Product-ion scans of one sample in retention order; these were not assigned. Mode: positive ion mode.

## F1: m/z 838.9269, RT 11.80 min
123.944 Th, 57 | 158.959 Th, 155 | 226.951 Th, 999 | 227.952 Th, 79 | 242.932 Th, 54 | 294.942 Th, 99 | 362.923 Th, 276 | 367.198 Th, 61 | 422.897 Th, 55 | 430.915 Th, 265 | 455.334 Th, 54 | 498.903 Th, 108 | 541.356 Th, 65 | 566.889 Th, 361 | 567.890 Th, 89 | 634.876 Th, 100 | 669.487 Th, 58 | 702.862 Th, 266 | 703.877 Th, 70 | 770.849 Th, 164 | 836.032 Th, 52 | 837.062 Th, 52

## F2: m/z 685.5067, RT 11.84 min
76.045 Th, 290 | 105.998 Th, 307 | 158.962 Th, 485 | 226.952 Th, 999 | 243.940 Th, 296 | 252.887 Th, 260 | 294.943 Th, 266 | 333.144 Th, 272 | 352.887 Th, 266 | 387.273 Th, 284 | 416.233 Th, 266 | 430.912 Th, 361 | 447.901 Th, 296 | 468.901 Th, 278 | 515.895 Th, 307 | 552.734 Th, 290 | 619.302 Th, 272 | 665.474 Th, 278 | 682.409 Th, 325 | 683.433 Th, 591 | 683.501 Th, 278 | 683.670 Th, 290

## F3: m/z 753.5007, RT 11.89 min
94.067 Th, 50 | 200.952 Th, 46 | 226.949 Th, 92 | 265.961 Th, 45 | 347.182 Th, 56 | 430.919 Th, 58 | 467.373 Th, 47 | 498.910 Th, 81 | 594.841 Th, 53 | 638.432 Th, 46 | 653.336 Th, 50 | 685.435 Th, 999 | 686.439 Th, 395 | 687.443 Th, 93 | 688.444 Th, 62 | 709.382 Th, 208 | 710.389 Th, 191 | 711.372 Th, 289 | 712.382 Th, 112 | 713.371 Th, 81 | 749.511 Th, 62 | 750.499 Th, 68

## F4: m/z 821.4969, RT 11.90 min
156.141 Th, 100 | 157.089 Th, 105 | 161.102 Th, 93 | 163.119 Th, 96 | 165.141 Th, 98 | 226.950 Th, 207 | 226.980 Th, 102 | 227.961 Th, 102 | 336.925 Th, 93 | 362.918 Th, 125 | 430.909 Th, 105 | 452.295 Th, 89 | 489.339 Th, 164 | 498.905 Th, 109 | 668.428 Th, 121 | 669.411 Th, 82 | 685.435 Th, 999 | 686.436 Th, 386 | 687.443 Th, 194 | 701.466 Th, 93 | 703.860 Th, 93 | 819.523 Th, 96

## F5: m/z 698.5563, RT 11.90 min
158.964 Th, 249 | 226.951 Th, 999 | 294.942 Th, 96 | 311.293 Th, 152 | 345.251 Th, 80 | 362.698 Th, 72 | 362.759 Th, 79 | 362.926 Th, 362 | 362.984 Th, 80 | 371.182 Th, 75 | 430.912 Th, 386 | 458.856 Th, 79 | 498.896 Th, 154 | 558.861 Th, 83 | 566.891 Th, 382 | 634.861 Th, 114 | 634.876 Th, 82 | 634.892 Th, 91 | 637.442 Th, 122 | 671.765 Th, 80 | 695.991 Th, 74 | 696.656 Th, 115

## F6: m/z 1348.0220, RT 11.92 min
226.953 Th, 96 | 430.914 Th, 65 | 431.931 Th, 32 | 566.885 Th, 78 | 567.317 Th, 48 | 636.749 Th, 33 | 684.247 Th, 32 | 685.309 Th, 34 | 685.436 Th, 999 | 686.441 Th, 574 | 686.507 Th, 46 | 687.440 Th, 232 | 688.442 Th, 62 | 748.868 Th, 37 | 855.300 Th, 43 | 855.813 Th, 32 | 931.769 Th, 34 | 948.853 Th, 34 | 1153.397 Th, 34 | 1178.778 Th, 47 | 1180.838 Th, 33 | 1314.745 Th, 42

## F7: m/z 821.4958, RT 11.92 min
157.086 Th, 110 | 158.969 Th, 62 | 163.120 Th, 99 | 164.139 Th, 65 | 175.954 Th, 75 | 185.072 Th, 64 | 226.952 Th, 195 | 244.926 Th, 60 | 247.174 Th, 72 | 334.202 Th, 60 | 362.931 Th, 155 | 379.912 Th, 73 | 430.917 Th, 185 | 488.345 Th, 72 | 489.329 Th, 83 | 551.323 Th, 60 | 685.437 Th, 999 | 686.442 Th, 559 | 687.154 Th, 76 | 687.443 Th, 159 | 726.469 Th, 60 | 817.594 Th, 61

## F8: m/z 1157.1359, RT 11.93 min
158.965 Th, 68 | 226.954 Th, 121 | 362.927 Th, 135 | 430.909 Th, 114 | 434.897 Th, 62 | 436.417 Th, 55 | 472.887 Th, 52 | 489.313 Th, 50 | 492.438 Th, 55 | 494.410 Th, 55 | 494.566 Th, 999 | 495.568 Th, 483 | 496.567 Th, 140 | 498.901 Th, 233 | 601.084 Th, 61 | 685.441 Th, 135 | 784.472 Th, 50 | 824.367 Th, 51 | 940.829 Th, 51 | 1039.804 Th, 50 | 1083.805 Th, 57 | 1098.712 Th, 68

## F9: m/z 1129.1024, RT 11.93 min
158.963 Th, 100 | 226.949 Th, 136 | 242.920 Th, 52 | 294.935 Th, 68 | 310.911 Th, 61 | 379.924 Th, 51 | 420.888 Th, 49 | 462.859 Th, 56 | 465.222 Th, 56 | 466.535 Th, 999 | 467.541 Th, 346 | 468.540 Th, 207 | 488.873 Th, 52 | 515.901 Th, 50 | 585.840 Th, 51 | 592.834 Th, 58 | 692.840 Th, 55 | 719.840 Th, 65 | 731.368 Th, 51 | 792.517 Th, 62 | 889.407 Th, 55 | 1059.256 Th, 52

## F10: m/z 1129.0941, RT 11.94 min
69.966 Th, 52 | 226.951 Th, 203 | 282.312 Th, 51 | 311.932 Th, 52 | 343.880 Th, 53 | 370.963 Th, 51 | 402.937 Th, 51 | 409.868 Th, 52 | 446.898 Th, 65 | 447.898 Th, 91 | 463.963 Th, 50 | 466.297 Th, 55 | 466.533 Th, 999 | 467.536 Th, 362 | 468.540 Th, 127 | 514.874 Th, 52 | 566.881 Th, 74 | 608.892 Th, 54 | 658.254 Th, 51 | 685.427 Th, 77 | 940.814 Th, 58 | 1042.812 Th, 52

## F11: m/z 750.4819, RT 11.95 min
106.954 Th, 67 | 215.077 Th, 67 | 226.952 Th, 136 | 362.933 Th, 70 | 447.896 Th, 78 | 501.539 Th, 73 | 634.876 Th, 70 | 685.432 Th, 999 | 685.509 Th, 98 | 686.435 Th, 532 | 687.446 Th, 212 | 693.334 Th, 90 | 709.296 Th, 77 | 709.380 Th, 498 | 710.385 Th, 153 | 711.378 Th, 338 | 712.388 Th, 234 | 713.394 Th, 78 | 746.467 Th, 65 | 746.862 Th, 123 | 747.842 Th, 66 | 748.547 Th, 77

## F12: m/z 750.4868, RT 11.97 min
138.095 Th, 111 | 226.954 Th, 229 | 227.954 Th, 105 | 326.207 Th, 119 | 393.238 Th, 103 | 402.921 Th, 96 | 430.915 Th, 163 | 494.569 Th, 163 | 498.891 Th, 145 | 543.955 Th, 123 | 566.891 Th, 119 | 685.431 Th, 999 | 686.437 Th, 372 | 687.443 Th, 117 | 694.001 Th, 100 | 709.381 Th, 858 | 710.378 Th, 637 | 711.378 Th, 422 | 712.385 Th, 310 | 713.385 Th, 135 | 746.838 Th, 139 | 747.853 Th, 153

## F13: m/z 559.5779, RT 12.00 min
44.951 Th, 638 | 205.081 Th, 457 | 216.916 Th, 566 | 270.915 Th, 529 | 285.916 Th, 566 | 336.930 Th, 421 | 357.144 Th, 542 | 358.936 Th, 421 | 375.806 Th, 614 | 420.880 Th, 469 | 420.909 Th, 542 | 479.383 Th, 433 | 492.453 Th, 445 | 493.124 Th, 493 | 516.503 Th, 999 | 528.300 Th, 469 | 529.379 Th, 421 | 549.112 Th, 421 | 551.286 Th, 566 | 555.547 Th, 481 | 555.833 Th, 542 | 557.351 Th, 698

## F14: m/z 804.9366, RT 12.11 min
77.009 Th, 110 | 146.118 Th, 999 | 158.962 Th, 216 | 213.106 Th, 100 | 226.952 Th, 664 | 251.205 Th, 98 | 266.987 Th, 98 | 294.933 Th, 221 | 295.935 Th, 95 | 325.058 Th, 104 | 362.930 Th, 365 | 430.912 Th, 331 | 466.540 Th, 100 | 498.900 Th, 280 | 499.915 Th, 110 | 566.877 Th, 201 | 568.900 Th, 108 | 634.876 Th, 206 | 763.545 Th, 110 | 802.611 Th, 127 | 802.713 Th, 153 | 803.023 Th, 119

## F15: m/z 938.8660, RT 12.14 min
125.091 Th, 110 | 135.049 Th, 103 | 158.963 Th, 167 | 226.951 Th, 999 | 227.950 Th, 119 | 229.127 Th, 103 | 273.173 Th, 106 | 277.182 Th, 112 | 294.944 Th, 106 | 362.923 Th, 352 | 430.916 Th, 345 | 466.530 Th, 121 | 498.896 Th, 154 | 566.882 Th, 123 | 625.022 Th, 123 | 634.884 Th, 288 | 635.888 Th, 99 | 704.873 Th, 152 | 737.971 Th, 95 | 742.561 Th, 112 | 872.836 Th, 97 | 935.716 Th, 132

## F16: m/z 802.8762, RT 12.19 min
136.113 Th, 94 | 146.118 Th, 321 | 158.963 Th, 210 | 219.199 Th, 78 | 226.949 Th, 999 | 227.953 Th, 79 | 228.957 Th, 78 | 362.926 Th, 390 | 363.926 Th, 88 | 430.910 Th, 385 | 432.905 Th, 79 | 498.899 Th, 155 | 522.496 Th, 92 | 566.887 Th, 171 | 567.901 Th, 95 | 601.199 Th, 83 | 634.863 Th, 81 | 669.061 Th, 136 | 702.862 Th, 120 | 760.816 Th, 83 | 770.839 Th, 164 | 799.723 Th, 115

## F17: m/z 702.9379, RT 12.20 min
90.975 Th, 57 | 158.965 Th, 403 | 219.919 Th, 58 | 226.952 Th, 999 | 227.956 Th, 59 | 284.899 Th, 58 | 294.938 Th, 226 | 328.844 Th, 75 | 344.231 Th, 84 | 362.925 Th, 418 | 363.929 Th, 61 | 430.911 Th, 875 | 431.917 Th, 62 | 432.920 Th, 102 | 498.900 Th, 375 | 566.888 Th, 153 | 568.881 Th, 96 | 634.877 Th, 120 | 669.987 Th, 57 | 671.899 Th, 57 | 699.488 Th, 71 | 700.486 Th, 61

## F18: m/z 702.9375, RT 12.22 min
109.095 Th, 58 | 158.964 Th, 455 | 226.951 Th, 999 | 228.953 Th, 78 | 270.985 Th, 58 | 294.934 Th, 84 | 362.925 Th, 297 | 363.927 Th, 78 | 430.911 Th, 941 | 430.967 Th, 70 | 431.912 Th, 87 | 432.934 Th, 68 | 494.562 Th, 57 | 496.900 Th, 58 | 498.900 Th, 202 | 523.484 Th, 56 | 545.182 Th, 63 | 566.887 Th, 124 | 634.866 Th, 92 | 699.487 Th, 69 | 700.459 Th, 59 | 701.407 Th, 132

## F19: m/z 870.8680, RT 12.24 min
158.962 Th, 142 | 207.102 Th, 74 | 215.904 Th, 92 | 226.950 Th, 999 | 358.154 Th, 82 | 362.926 Th, 192 | 430.917 Th, 289 | 431.914 Th, 123 | 498.893 Th, 94 | 512.382 Th, 84 | 533.404 Th, 87 | 566.896 Th, 251 | 592.270 Th, 96 | 605.912 Th, 74 | 667.831 Th, 87 | 670.162 Th, 74 | 702.857 Th, 97 | 735.527 Th, 77 | 770.843 Th, 99 | 867.556 Th, 188 | 868.585 Th, 77 | 868.738 Th, 75

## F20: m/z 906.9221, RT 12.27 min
158.963 Th, 167 | 226.950 Th, 999 | 263.103 Th, 66 | 270.978 Th, 74 | 294.971 Th, 68 | 296.994 Th, 80 | 362.928 Th, 472 | 404.933 Th, 75 | 430.911 Th, 89 | 431.000 Th, 78 | 498.904 Th, 197 | 566.892 Th, 194 | 631.357 Th, 66 | 634.873 Th, 276 | 635.878 Th, 99 | 702.868 Th, 237 | 703.847 Th, 84 | 727.594 Th, 77 | 770.849 Th, 157 | 772.910 Th, 77 | 838.832 Th, 161 | 842.868 Th, 69

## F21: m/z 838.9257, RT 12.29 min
158.965 Th, 238 | 226.952 Th, 999 | 228.962 Th, 80 | 294.936 Th, 82 | 312.284 Th, 57 | 362.925 Th, 231 | 430.914 Th, 429 | 439.157 Th, 57 | 494.335 Th, 61 | 498.900 Th, 147 | 566.475 Th, 55 | 566.888 Th, 467 | 585.439 Th, 76 | 634.875 Th, 327 | 664.951 Th, 67 | 699.372 Th, 59 | 702.867 Th, 401 | 703.868 Th, 93 | 704.868 Th, 78 | 707.832 Th, 57 | 770.848 Th, 184 | 771.835 Th, 58

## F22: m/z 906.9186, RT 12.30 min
111.047 Th, 64 | 158.964 Th, 143 | 162.183 Th, 83 | 205.103 Th, 64 | 226.951 Th, 999 | 227.957 Th, 68 | 242.179 Th, 65 | 245.108 Th, 75 | 362.924 Th, 451 | 430.913 Th, 255 | 498.906 Th, 99 | 565.249 Th, 59 | 566.881 Th, 158 | 571.468 Th, 80 | 634.877 Th, 208 | 635.880 Th, 134 | 640.864 Th, 59 | 702.864 Th, 235 | 703.874 Th, 73 | 770.852 Th, 207 | 779.593 Th, 73 | 838.844 Th, 80

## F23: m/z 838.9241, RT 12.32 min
158.964 Th, 186 | 200.251 Th, 52 | 226.952 Th, 999 | 283.166 Th, 57 | 287.120 Th, 48 | 294.941 Th, 98 | 305.149 Th, 51 | 333.955 Th, 49 | 362.925 Th, 141 | 381.053 Th, 61 | 430.913 Th, 270 | 457.983 Th, 49 | 494.556 Th, 54 | 498.902 Th, 128 | 501.028 Th, 57 | 566.892 Th, 243 | 567.891 Th, 56 | 634.874 Th, 129 | 678.440 Th, 50 | 702.863 Th, 279 | 770.845 Th, 99 | 836.597 Th, 50

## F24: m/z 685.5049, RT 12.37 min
158.961 Th, 264 | 200.953 Th, 258 | 226.952 Th, 999 | 290.140 Th, 322 | 331.166 Th, 335 | 333.277 Th, 271 | 348.254 Th, 258 | 388.847 Th, 284 | 389.267 Th, 329 | 403.332 Th, 271 | 411.093 Th, 290 | 437.076 Th, 322 | 452.166 Th, 271 | 503.849 Th, 303 | 510.359 Th, 419 | 649.285 Th, 380 | 669.003 Th, 277 | 682.575 Th, 264 | 682.731 Th, 264 | 683.440 Th, 535 | 683.497 Th, 309 | 683.656 Th, 264

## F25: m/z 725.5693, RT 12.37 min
143.088 Th, 28 | 226.954 Th, 70 | 367.223 Th, 33 | 420.885 Th, 50 | 592.817 Th, 31 | 605.457 Th, 240 | 606.457 Th, 63 | 607.462 Th, 64 | 614.561 Th, 28 | 665.479 Th, 284 | 665.564 Th, 34 | 666.475 Th, 141 | 667.487 Th, 75 | 685.354 Th, 28 | 685.437 Th, 999 | 685.534 Th, 48 | 686.439 Th, 483 | 687.447 Th, 94 | 688.446 Th, 52 | 722.506 Th, 29 | 723.484 Th, 31 | 723.560 Th, 37

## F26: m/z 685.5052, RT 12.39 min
114.960 Th, 331 | 149.100 Th, 255 | 158.962 Th, 412 | 226.957 Th, 999 | 227.956 Th, 313 | 247.124 Th, 284 | 254.278 Th, 284 | 263.130 Th, 261 | 289.063 Th, 302 | 304.194 Th, 302 | 362.929 Th, 575 | 430.915 Th, 354 | 440.216 Th, 255 | 441.365 Th, 302 | 464.887 Th, 284 | 499.916 Th, 250 | 520.576 Th, 267 | 550.993 Th, 267 | 570.873 Th, 290 | 658.359 Th, 284 | 682.017 Th, 261 | 683.434 Th, 488

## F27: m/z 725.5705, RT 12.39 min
158.961 Th, 36 | 226.951 Th, 102 | 228.966 Th, 35 | 279.203 Th, 38 | 367.222 Th, 34 | 420.884 Th, 53 | 430.912 Th, 47 | 489.089 Th, 35 | 563.449 Th, 44 | 605.455 Th, 216 | 606.454 Th, 83 | 606.556 Th, 35 | 607.455 Th, 44 | 665.473 Th, 886 | 666.473 Th, 384 | 667.477 Th, 98 | 668.485 Th, 38 | 670.212 Th, 36 | 685.433 Th, 999 | 686.438 Th, 533 | 687.441 Th, 113 | 687.510 Th, 36

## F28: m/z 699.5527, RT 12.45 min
90.977 Th, 92 | 158.964 Th, 380 | 184.894 Th, 101 | 226.951 Th, 999 | 227.948 Th, 86 | 243.947 Th, 89 | 294.943 Th, 232 | 296.097 Th, 73 | 311.286 Th, 120 | 312.316 Th, 76 | 319.147 Th, 75 | 362.927 Th, 423 | 430.913 Th, 926 | 498.898 Th, 255 | 528.428 Th, 84 | 566.887 Th, 495 | 613.454 Th, 97 | 634.877 Th, 76 | 643.007 Th, 102 | 657.681 Th, 78 | 669.315 Th, 91 | 697.971 Th, 79

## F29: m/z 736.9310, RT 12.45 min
77.887 Th, 85 | 95.066 Th, 98 | 158.965 Th, 150 | 226.950 Th, 999 | 227.954 Th, 136 | 362.927 Th, 459 | 366.900 Th, 119 | 394.283 Th, 123 | 424.922 Th, 98 | 430.915 Th, 553 | 437.196 Th, 88 | 466.897 Th, 98 | 467.525 Th, 88 | 495.114 Th, 88 | 498.897 Th, 100 | 515.902 Th, 94 | 566.887 Th, 227 | 605.909 Th, 100 | 634.871 Th, 131 | 702.873 Th, 123 | 734.555 Th, 131 | 734.871 Th, 88

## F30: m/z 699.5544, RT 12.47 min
134.999 Th, 56 | 158.963 Th, 229 | 172.106 Th, 58 | 226.950 Th, 999 | 284.299 Th, 54 | 294.938 Th, 142 | 305.883 Th, 53 | 357.154 Th, 54 | 358.163 Th, 96 | 362.928 Th, 314 | 363.930 Th, 89 | 430.913 Th, 684 | 431.920 Th, 90 | 498.896 Th, 162 | 499.111 Th, 59 | 529.246 Th, 68 | 566.891 Th, 182 | 614.445 Th, 63 | 634.869 Th, 74 | 669.983 Th, 58 | 677.819 Th, 61 | 699.558 Th, 69

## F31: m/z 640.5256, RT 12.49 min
148.122 Th, 333 | 149.132 Th, 341 | 152.049 Th, 349 | 171.109 Th, 333 | 226.947 Th, 999 | 228.957 Th, 372 | 232.891 Th, 310 | 240.948 Th, 356 | 263.126 Th, 349 | 283.317 Th, 364 | 301.212 Th, 395 | 307.211 Th, 318 | 359.229 Th, 318 | 385.397 Th, 364 | 411.253 Th, 387 | 413.265 Th, 395 | 437.882 Th, 364 | 439.140 Th, 488 | 505.005 Th, 356 | 514.579 Th, 333 | 603.434 Th, 318 | 611.437 Th, 395

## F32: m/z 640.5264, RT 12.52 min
111.130 Th, 144 | 119.100 Th, 128 | 159.133 Th, 166 | 170.071 Th, 172 | 175.053 Th, 128 | 193.169 Th, 172 | 200.967 Th, 138 | 226.974 Th, 266 | 236.154 Th, 141 | 282.349 Th, 144 | 301.210 Th, 154 | 333.045 Th, 125 | 362.956 Th, 160 | 371.194 Th, 204 | 390.225 Th, 160 | 411.287 Th, 207 | 439.197 Th, 132 | 570.371 Th, 185 | 579.491 Th, 147 | 607.937 Th, 128 | 638.801 Th, 154 | 640.524 Th, 999

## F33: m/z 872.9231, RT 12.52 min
158.986 Th, 102 | 226.976 Th, 999 | 227.981 Th, 102 | 294.972 Th, 218 | 320.261 Th, 98 | 362.962 Th, 338 | 363.968 Th, 153 | 364.976 Th, 142 | 430.958 Th, 506 | 447.956 Th, 107 | 468.950 Th, 122 | 469.968 Th, 122 | 498.949 Th, 178 | 558.938 Th, 113 | 566.950 Th, 442 | 598.894 Th, 98 | 599.016 Th, 115 | 624.911 Th, 98 | 687.424 Th, 100 | 702.940 Th, 231 | 770.932 Th, 135 | 838.911 Th, 155

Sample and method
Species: Cyanobacteria
MS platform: maXis
Preparation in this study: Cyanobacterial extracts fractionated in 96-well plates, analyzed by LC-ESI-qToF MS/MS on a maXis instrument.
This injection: method: LC-ESI-qToF MS/MS, maXis
Dataset: Cyanobacteria
